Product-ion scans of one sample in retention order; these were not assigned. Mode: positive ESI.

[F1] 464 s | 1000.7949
(495.2634 100)
(607.3859 91)
(551.3191 82)
(608.3896 65)
(663.4518 49)
(496.2731 48)
(383.1382 47)
(341.2710 45)
(336.1663 35)
(685.4222 34)

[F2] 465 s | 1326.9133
(495.2658 100)
(551.3268 70)
(607.3893 59)
(663.4511 59)
(552.3303 28)
(608.3931 28)
(664.4527 27)
(496.2666 25)
(439.2031 10)
(665.4564 8)

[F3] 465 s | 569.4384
(569.4372 100)
(307.2023 69)
(187.1064 33)
(143.0839 32)
(513.3588 30)
(251.1493 28)
(398.1633 28)
(224.1152 26)
(219.1720 25)
(157.0975 25)

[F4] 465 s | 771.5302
(108.0808 100)
(109.0773 39)
(495.2563 16)
(685.4451 14)
(439.1865 13)
(607.3865 12)
(440.2112 11)
(769.5285 11)
(439.2168 11)
(219.1823 10)

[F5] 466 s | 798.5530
(136.1120 100)
(137.1116 66)
(133.0719 27)
(796.5145 24)
(686.4326 21)
(663.4374 20)
(796.5814 19)
(272.0006 19)
(495.2667 19)
(134.1155 19)

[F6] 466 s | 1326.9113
(551.3284 100)
(495.2644 89)
(663.4530 78)
(607.3895 71)
(552.3309 36)
(608.3931 35)
(664.4538 35)
(496.2708 34)
(439.2026 14)
(609.3962 8)

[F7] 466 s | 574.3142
(116.0156 100)
(147.1147 73)
(543.2621 34)
(361.1305 30)
(445.1979 29)
(299.0501 28)
(347.1772 26)
(354.1278 22)
(259.1660 21)
(291.1066 21)

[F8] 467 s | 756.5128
(685.4326 100)
(686.4304 81)
(94.0659 60)
(687.4483 43)
(687.4321 40)
(647.4134 25)
(720.4550 24)
(692.9644 22)
(692.4039 22)
(96.0522 20)

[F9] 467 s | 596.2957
(596.2914 100)
(497.2718 20)
(320.1525 14)
(223.1480 13)
(477.3083 13)
(109.1036 11)
(167.0522 11)
(565.7414 10)
(593.3960 10)
(439.4226 10)

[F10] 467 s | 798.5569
(136.1109 100)
(137.1133 52)
(107.0758 18)
(138.1210 17)
(138.0910 16)
(439.1870 14)
(134.0914 12)
(373.1752 12)
(607.3962 12)
(796.5311 12)

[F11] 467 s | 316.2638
(316.2664 100)
(260.0570 62)
(300.2339 32)
(286.2161 31)
(154.0126 26)
(119.0895 20)
(217.0313 19)
(268.1706 19)
(92.0585 17)
(155.9626 17)

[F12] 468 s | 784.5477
(122.0969 100)
(124.0866 20)
(123.0948 14)
(495.2657 9)
(439.2031 8)
(551.3246 7)
(496.2668 6)
(107.0722 6)
(607.3935 5)

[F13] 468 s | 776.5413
(495.2606 100)
(551.3278 71)
(607.3880 41)
(439.2085 33)
(114.0884 26)
(496.2664 24)
(552.3307 18)
(383.1388 18)
(608.3835 17)
(663.4604 17)

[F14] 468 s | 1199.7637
(537.3083 100)
(538.3098 59)
(685.4337 26)
(686.4451 24)
(538.3959 20)
(535.3799 17)
(539.3156 17)
(540.3974 16)
(540.3297 15)
(541.4266 15)

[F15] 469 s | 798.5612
(136.1126 100)
(137.1102 54)
(138.1097 24)
(134.0948 23)
(551.3342 23)
(439.2056 22)
(552.3209 22)
(496.2729 19)
(795.5084 19)
(467.3026 18)

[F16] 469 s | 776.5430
(495.2646 100)
(551.3361 88)
(607.3889 87)
(439.2009 83)
(608.3947 75)
(663.4452 57)
(496.2722 55)
(440.2086 38)
(114.0922 34)
(327.0782 23)

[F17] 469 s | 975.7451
(975.7352 100)
(316.2607 25)
(663.4642 18)
(495.2688 13)
(314.2557 12)
(619.3850 10)
(675.4591 9)
(607.3837 9)
(551.3293 8)
(317.2211 8)

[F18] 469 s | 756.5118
(94.0658 100)
(685.4448 47)
(686.4381 27)
(686.4200 24)
(48.0534 19)
(720.4332 18)
(685.5286 16)
(688.4395 15)
(95.0732 15)
(681.7974 15)

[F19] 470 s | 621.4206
(619.4605 100)
(488.2800 89)
(273.1375 86)
(616.3761 75)
(562.2764 74)
(583.4931 74)
(256.1512 72)
(425.1095 72)
(459.3736 70)
(619.3781 68)

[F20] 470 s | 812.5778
(150.1273 100)
(148.1119 31)
(495.2592 24)
(551.3228 23)
(808.5096 18)
(685.4377 18)
(809.0263 17)
(151.1280 14)
(607.3668 14)
(122.0940 14)

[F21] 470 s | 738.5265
(551.3261 100)
(439.2063 63)
(495.2590 56)
(663.4550 53)
(552.3313 45)
(608.3812 41)
(409.2562 30)
(347.1584 30)
(601.0558 30)
(703.9362 30)

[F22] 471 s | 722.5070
(685.4339 100)
(686.4341 19)
(495.2650 16)
(551.3264 9)
(439.2021 8)
(607.3898 7)
(496.2707 6)
(440.2064 4)

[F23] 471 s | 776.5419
(439.2024 100)
(495.2670 87)
(552.3297 62)
(114.0895 58)
(383.1345 52)
(607.3929 49)
(608.3925 40)
(551.3259 36)
(663.4511 36)
(496.2774 35)

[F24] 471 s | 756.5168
(685.4328 100)
(94.0657 88)
(686.4383 64)
(687.4507 29)
(691.9062 27)
(495.2830 24)
(535.3199 21)
(651.9025 20)
(753.4657 20)
(551.3374 20)

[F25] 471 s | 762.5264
(439.1944 100)
(551.3179 71)
(607.3930 69)
(725.3823 64)
(159.1402 48)
(551.3658 46)
(495.2624 45)
(496.2731 43)
(440.1963 42)
(102.1336 40)

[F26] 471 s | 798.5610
(136.1117 100)
(137.1090 31)
(551.3412 15)
(133.0792 13)
(134.0961 11)
(316.2294 10)
(130.0759 10)
(607.3892 10)
(793.4310 9)
(136.0766 9)

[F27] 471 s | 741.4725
(495.2624 100)
(551.3223 99)
(439.2056 76)
(607.3912 62)
(685.4346 48)
(686.4396 42)
(496.2754 36)
(383.1447 35)
(738.5038 32)
(608.3654 31)

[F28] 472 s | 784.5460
(122.0969 100)
(124.0870 17)
(123.0949 12)
(495.2670 10)
(439.1985 9)
(607.3900 8)
(551.3286 7)
(608.3994 6)
(384.1456 5)
(663.4505 5)

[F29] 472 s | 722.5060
(685.4342 100)
(686.4375 18)
(495.2630 12)
(551.3279 11)
(439.2038 9)
(607.3873 6)
(552.3284 4)
(496.2682 4)

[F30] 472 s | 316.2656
(316.2627 100)
(300.2298 89)
(301.2379 36)
(267.1645 17)
(110.9575 15)
(195.0905 13)
(260.2064 13)
(121.0561 12)
(286.2099 12)
(234.1866 12)

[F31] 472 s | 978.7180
(316.2633 100)
(317.2662 25)
(975.7339 18)
(976.7541 12)
(318.2686 7)
(313.2303 5)
(319.1490 4)

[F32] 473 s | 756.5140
(94.0655 100)
(685.4386 77)
(686.4286 42)
(648.4229 18)
(692.8984 17)
(474.0050 15)
(687.4465 15)
(692.3986 15)
(95.0677 14)
(255.1521 14)

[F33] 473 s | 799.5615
(136.1131 100)
(137.1089 38)
(120.0795 14)
(685.4304 13)
(374.2449 13)
(134.0937 12)
(797.6248 9)
(138.0158 8)
(133.0777 8)
(52.0790 8)

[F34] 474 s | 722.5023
(685.4341 100)
(686.4379 18)
(495.2650 17)
(551.3267 11)
(607.3885 10)
(439.2021 8)
(496.2665 6)
(383.1393 5)

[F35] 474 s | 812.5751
(150.1274 100)
(685.4429 26)
(147.0861 23)
(151.1254 23)
(148.1131 19)
(495.2617 19)
(607.3896 16)
(481.3080 16)
(199.1308 13)
(163.1141 12)

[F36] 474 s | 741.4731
(685.4302 100)
(551.3237 88)
(495.2691 77)
(496.2693 51)
(440.2014 50)
(383.1358 45)
(439.2021 44)
(608.3873 30)
(738.5150 30)
(497.2751 26)

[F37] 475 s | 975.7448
(975.7379 100)
(309.1326 66)
(226.9488 45)
(877.1923 44)
(685.4299 43)
(314.2367 37)
(293.2334 36)
(156.9285 34)
(312.1935 33)
(216.1222 31)

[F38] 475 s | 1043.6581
(691.4140 100)
(691.9157 91)
(692.4161 79)
(647.4149 43)
(692.9011 38)
(693.4120 35)
(693.9137 29)
(662.4377 27)
(721.3677 22)
(591.3554 20)

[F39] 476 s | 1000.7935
(607.3900 100)
(495.2654 83)
(551.3216 59)
(496.2672 36)
(663.4512 30)
(664.4517 29)
(342.2895 28)
(608.3997 26)
(552.3281 23)
(439.1975 20)

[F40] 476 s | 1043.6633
(691.4125 100)
(691.9142 96)
(692.4105 54)
(692.9158 49)
(647.4230 40)
(693.4180 18)
(385.2826 15)
(648.4188 15)
(649.4410 13)
(720.3832 12)

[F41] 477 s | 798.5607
(136.1117 100)
(137.1109 34)
(134.0977 19)
(133.0760 12)
(121.0786 12)
(107.0697 11)
(663.4871 10)
(552.3257 9)
(607.3876 8)
(685.4297 8)

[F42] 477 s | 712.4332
(647.4312 100)
(423.1671 51)
(479.2280 44)
(648.4335 42)
(699.9295 41)
(337.6646 40)
(401.3751 40)
(633.2365 39)
(692.9491 38)
(178.1348 38)

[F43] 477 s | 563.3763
(563.3718 100)
(561.3727 56)
(439.8443 36)
(111.0834 31)
(561.3410 31)
(347.1774 29)
(561.4467 28)
(299.1525 27)
(245.1645 26)
(367.2475 26)

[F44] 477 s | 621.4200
(621.4160 100)
(222.0524 37)
(293.2234 34)
(340.3580 34)
(308.1976 30)
(149.1293 30)
(486.4308 28)
(565.3347 26)
(619.4196 24)
(619.4838 23)

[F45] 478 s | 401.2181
(278.0861 100)
(352.6720 84)
(222.0157 82)
(191.1405 79)
(262.0521 73)
(210.0379 72)
(291.0880 62)
(353.1845 55)
(246.0234 49)
(277.0395 49)

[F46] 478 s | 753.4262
(685.4318 100)
(686.4337 74)
(94.0658 63)
(691.9125 37)
(751.4922 36)
(750.4745 35)
(691.3997 34)
(535.3050 31)
(692.4124 30)
(687.4401 26)

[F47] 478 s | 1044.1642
(691.4155 100)
(691.9153 56)
(692.4124 55)
(692.9141 37)
(647.4228 27)
(693.4020 22)
(693.9260 15)
(720.3790 13)
(721.3836 12)
(648.4323 11)

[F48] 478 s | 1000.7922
(495.2661 100)
(607.3930 65)
(608.3906 55)
(551.3274 47)
(338.3420 39)
(339.3455 32)
(439.2059 30)
(663.4404 27)
(664.4576 26)
(497.2721 22)

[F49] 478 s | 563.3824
(563.3809 100)
(561.3890 14)
(156.0720 14)
(107.0861 10)
(333.6534 10)
(517.3487 10)
(488.7950 10)
(223.2551 9)
(348.3395 8)
(461.3297 8)

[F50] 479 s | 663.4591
(495.2660 100)
(439.2032 83)
(383.1407 61)
(551.3277 38)
(496.2684 28)
(327.0787 27)
(440.2060 20)
(384.1443 16)
(552.3311 15)
(607.3905 11)

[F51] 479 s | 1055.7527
(685.4335 100)
(393.2961 53)
(686.4360 46)
(394.2999 14)
(687.4424 11)
(149.0228 4)
(395.3007 4)

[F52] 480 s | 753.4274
(685.4366 100)
(686.4331 39)
(691.9188 37)
(94.0640 25)
(687.4492 17)
(647.4143 14)
(687.4156 13)
(692.9130 12)
(479.2580 12)
(617.3204 11)

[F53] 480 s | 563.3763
(563.3712 100)
(561.4039 34)
(561.3655 18)
(560.3715 17)
(94.0649 17)
(197.1138 16)
(253.0929 15)
(377.3351 15)
(493.3420 15)
(447.2883 13)

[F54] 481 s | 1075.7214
(685.4338 100)
(686.4359 43)
(413.2642 37)
(687.4391 13)
(414.2693 12)
(301.1376 4)

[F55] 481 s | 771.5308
(108.0807 100)
(109.0775 23)
(685.4264 20)
(607.3824 9)
(771.5402 9)
(495.2718 8)
(551.3269 8)
(108.1121 8)
(439.1900 8)
(429.4869 7)

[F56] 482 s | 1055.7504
(685.4343 100)
(393.2982 45)
(686.4336 38)
(394.2993 14)
(687.4355 7)
(149.0215 6)
(167.0322 5)

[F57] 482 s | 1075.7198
(685.4282 100)
(686.4382 64)
(413.2659 33)
(687.4396 19)
(414.2705 14)
(415.2996 12)
(301.1386 9)
(414.3347 8)
(411.3085 8)
(417.3120 6)

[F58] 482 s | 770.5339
(108.0801 100)
(109.0784 21)
(685.4257 12)
(551.3242 11)
(552.3383 10)
(686.4462 9)
(608.3632 7)
(439.2682 6)
(607.3616 6)
(109.0496 6)

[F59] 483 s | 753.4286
(685.4339 100)
(686.4404 40)
(94.0681 27)
(751.4915 18)
(687.4328 18)
(647.4235 16)
(691.9127 14)
(495.2618 13)
(722.3569 12)
(663.4566 12)

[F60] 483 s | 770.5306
(108.0803 100)
(109.0777 40)
(685.4334 26)
(346.2242 15)
(551.3276 13)
(440.2094 12)
(495.2600 12)
(687.4404 12)
(686.4356 11)
(727.3757 11)

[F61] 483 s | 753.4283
(685.4310 100)
(686.4362 30)
(94.0647 21)
(687.4304 19)
(751.5239 15)
(720.3800 15)
(750.9927 14)
(751.4694 14)
(692.3931 12)
(204.0820 11)

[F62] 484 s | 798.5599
(136.1124 100)
(347.1721 23)
(136.0218 19)
(137.1103 19)
(495.2621 16)
(439.1965 14)
(466.8134 14)
(685.4308 13)
(348.1839 13)
(291.1147 11)

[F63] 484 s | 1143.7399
(685.4342 100)
(686.4370 43)
(481.2845 20)
(687.4410 11)
(482.2842 6)

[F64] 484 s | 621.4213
(621.4168 100)
(619.3940 48)
(161.1002 47)
(164.1454 36)
(164.1113 29)
(603.7822 29)
(445.2663 26)
(419.2213 25)
(163.1208 23)
(229.1881 23)

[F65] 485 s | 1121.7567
(495.2643 100)
(551.3266 91)
(607.3886 80)
(663.4538 76)
(664.4539 40)
(608.3931 36)
(496.2652 31)
(439.2014 30)
(552.3333 24)
(497.2701 11)

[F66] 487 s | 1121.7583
(495.2627 100)
(551.3255 76)
(663.4525 60)
(607.3936 54)
(664.4527 36)
(552.3375 34)
(439.2016 27)
(608.3920 26)
(496.2722 21)
(685.4278 12)

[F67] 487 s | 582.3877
(122.0974 100)
(124.0873 29)
(123.0946 27)
(582.3949 16)
(305.1890 13)
(550.5913 13)
(219.1731 12)
(466.2416 12)
(413.1718 10)
(112.9771 9)

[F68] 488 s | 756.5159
(94.0655 100)
(685.4454 47)
(686.4387 23)
(95.0668 22)
(453.2898 22)
(687.4260 21)
(685.4033 20)
(393.7477 18)
(176.1506 18)
(459.3056 17)

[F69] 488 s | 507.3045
(505.3358 100)
(315.1438 77)
(107.0881 76)
(178.1107 76)
(430.3703 72)
(504.3055 70)
(465.3395 69)
(321.1239 68)
(125.1345 63)
(437.2848 62)

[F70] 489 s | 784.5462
(122.0966 100)
(124.0896 35)
(123.0945 18)
(495.2653 18)
(551.3272 14)
(496.2582 14)
(607.3924 11)
(439.1938 10)
(383.1301 9)
(663.4445 7)

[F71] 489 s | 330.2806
(330.2800 100)
(314.2480 62)
(315.2524 30)
(230.1532 11)
(299.2239 9)
(174.0964 9)
(316.2614 7)
(300.2312 7)
(270.2377 6)
(240.2647 5)

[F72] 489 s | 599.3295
(599.3217 100)
(122.1007 22)
(387.2505 22)
(564.8470 21)
(351.8655 20)
(348.8257 18)
(135.1224 18)
(509.2861 18)
(358.3577 17)
(259.2409 17)

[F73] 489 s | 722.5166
(685.4330 100)
(686.4345 20)
(551.3322 13)
(495.2669 11)
(439.2009 8)
(607.3858 7)

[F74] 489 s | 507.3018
(505.3226 100)
(507.3010 63)
(420.7548 24)
(259.2409 21)
(417.5032 20)
(173.1338 20)
(450.0541 20)
(505.4443 20)
(230.1200 19)
(267.1059 19)

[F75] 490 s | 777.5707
(777.5676 100)
(495.2613 38)
(551.3132 22)
(114.0914 19)
(775.5175 17)
(383.1425 16)
(439.2049 16)
(440.2082 16)
(496.2654 15)
(607.3960 15)

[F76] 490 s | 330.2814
(330.2801 100)
(314.2474 30)
(300.2364 20)
(240.2672 17)
(316.2620 14)
(190.0831 10)
(202.1616 10)
(187.1093 10)
(299.2213 9)
(106.0649 9)

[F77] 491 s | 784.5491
(122.0968 100)
(124.0877 43)
(123.0979 26)
(495.2673 22)
(551.3268 21)
(607.3977 13)
(685.4268 12)
(568.4241 10)
(122.8783 10)
(496.2505 9)

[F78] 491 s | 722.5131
(685.4360 100)
(686.4333 28)
(495.2645 13)
(439.1974 10)
(551.3297 9)
(607.3843 5)
(663.4556 4)
(552.3245 4)

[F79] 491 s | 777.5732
(777.5655 100)
(495.2686 40)
(607.3933 32)
(439.1939 19)
(663.4303 18)
(219.1671 15)
(438.3261 15)
(551.3058 15)
(383.1367 14)
(478.4265 14)

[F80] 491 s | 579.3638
(449.2246 100)
(393.1572 95)
(337.0963 77)
(505.2852 68)
(315.1136 53)
(450.2247 49)
(506.2943 46)
(394.1603 38)
(451.2254 34)
(507.3083 24)

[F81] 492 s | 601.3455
(601.3399 100)
(98.9843 7)
(599.3251 6)
(597.8742 3)
(495.3114 3)
(599.5273 3)
(191.1822 3)
(220.0608 3)
(329.1426 3)
(494.5941 3)

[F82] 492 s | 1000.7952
(495.2645 100)
(663.4523 75)
(607.3884 73)
(551.3267 63)
(552.3307 34)
(664.4518 29)
(496.2657 27)
(608.3913 27)
(439.2000 26)
(609.3962 13)

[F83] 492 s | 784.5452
(122.0955 100)
(124.0889 28)
(383.1423 24)
(511.3601 23)
(551.3314 22)
(123.0932 20)
(674.4407 15)
(618.3992 14)
(568.4219 13)
(439.2025 12)

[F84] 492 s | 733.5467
(733.5443 100)
(689.4501 15)
(245.1737 12)
(387.2349 12)
(692.4472 12)
(119.0911 11)
(360.3498 11)
(395.3291 11)
(527.7034 11)
(692.5088 11)

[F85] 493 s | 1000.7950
(495.2645 100)
(607.3857 89)
(551.3248 70)
(663.4528 66)
(664.4578 46)
(439.2001 30)
(496.2686 27)
(552.3297 23)
(608.3888 23)
(440.1989 10)

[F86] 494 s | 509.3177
(509.3156 100)
(506.3298 12)
(195.1127 11)
(507.3390 10)
(105.0751 9)
(313.2141 7)
(181.1115 7)
(305.0364 7)
(203.1787 7)
(143.0006 6)

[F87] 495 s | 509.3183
(509.3174 100)
(507.3262 65)
(506.3383 36)
(171.1492 32)
(184.8835 30)
(350.1502 29)
(242.1198 28)
(124.1169 27)
(295.1383 27)
(382.3312 27)

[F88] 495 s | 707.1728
(707.1632 100)
(282.0584 19)
(357.0616 13)
(301.0574 12)
(285.0128 12)
(225.0531 12)
(356.0639 11)
(223.0651 11)
(300.0654 11)
(283.0517 10)

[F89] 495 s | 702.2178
(355.0700 100)
(223.0616 76)
(225.0416 62)
(356.0704 50)
(281.0535 48)
(341.0196 46)
(282.0568 43)
(359.0361 38)
(285.0074 33)
(266.9982 31)

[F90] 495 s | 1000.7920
(495.2634 100)
(551.3257 86)
(607.3995 80)
(663.4526 58)
(439.2083 37)
(608.3967 27)
(337.2402 23)
(498.2655 23)
(494.8020 22)
(539.4124 20)

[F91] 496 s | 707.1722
(707.1668 100)
(285.0070 28)
(342.0197 28)
(223.0738 26)
(269.0091 26)
(122.0964 22)
(226.0692 20)
(151.1339 20)
(130.1624 19)
(227.0149 19)

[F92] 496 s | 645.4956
(645.4894 100)
(335.2624 23)
(363.2195 23)
(642.9357 21)
(391.1812 21)
(443.2864 21)
(309.2188 20)
(441.2773 19)
(643.5656 19)
(391.3165 18)

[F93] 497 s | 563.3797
(561.3950 100)
(560.3829 61)
(215.1316 55)
(109.1037 48)
(147.1140 44)
(268.1741 44)
(519.3926 44)
(532.3774 44)
(207.8725 41)
(483.4637 41)

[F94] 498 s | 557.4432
(557.4383 100)
(377.2466 11)
(555.4631 10)
(107.1026 9)
(319.9142 9)
(517.3490 9)
(555.2766 9)
(219.1201 9)
(251.1528 9)
(483.5731 9)

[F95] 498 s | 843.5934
(755.5002 100)
(756.4999 26)
(814.5819 18)
(316.1292 17)
(263.1912 17)
(843.6002 17)
(482.3571 17)
(279.0920 16)
(758.5054 16)
(451.8337 16)

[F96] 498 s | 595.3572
(595.3499 100)
(593.3549 46)
(124.8787 40)
(574.3665 39)
(267.1158 38)
(525.3562 38)
(303.3081 35)
(217.0274 34)
(505.3282 34)
(123.0461 33)

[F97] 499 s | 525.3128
(525.3112 100)
(523.2923 22)
(239.1837 18)
(190.0557 17)
(269.2311 17)
(523.4374 17)
(229.1972 16)
(110.0641 16)
(149.1342 15)
(261.1641 15)

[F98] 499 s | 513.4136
(513.4123 100)
(511.3900 27)
(318.7902 23)
(158.9636 17)
(496.4994 17)
(245.1644 15)
(384.2525 14)
(304.1717 14)
(107.0882 13)
(204.1702 13)

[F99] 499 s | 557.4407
(557.4441 100)
(152.1486 18)
(237.1443 17)
(393.9020 14)
(150.0739 14)
(165.1670 14)
(123.1013 14)
(539.4959 14)
(169.0830 13)
(176.0873 13)

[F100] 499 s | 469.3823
(469.3803 100)
(140.1377 20)
(190.1572 20)
(423.8061 19)
(230.1473 19)
(273.1543 18)
(467.3317 18)
(194.0439 18)
(214.0907 18)
(135.1156 17)

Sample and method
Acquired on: maXis
Sample: run type: standard; dose: 10 µM; extract: methanol
Title: NIH Pharmacologically Active Library
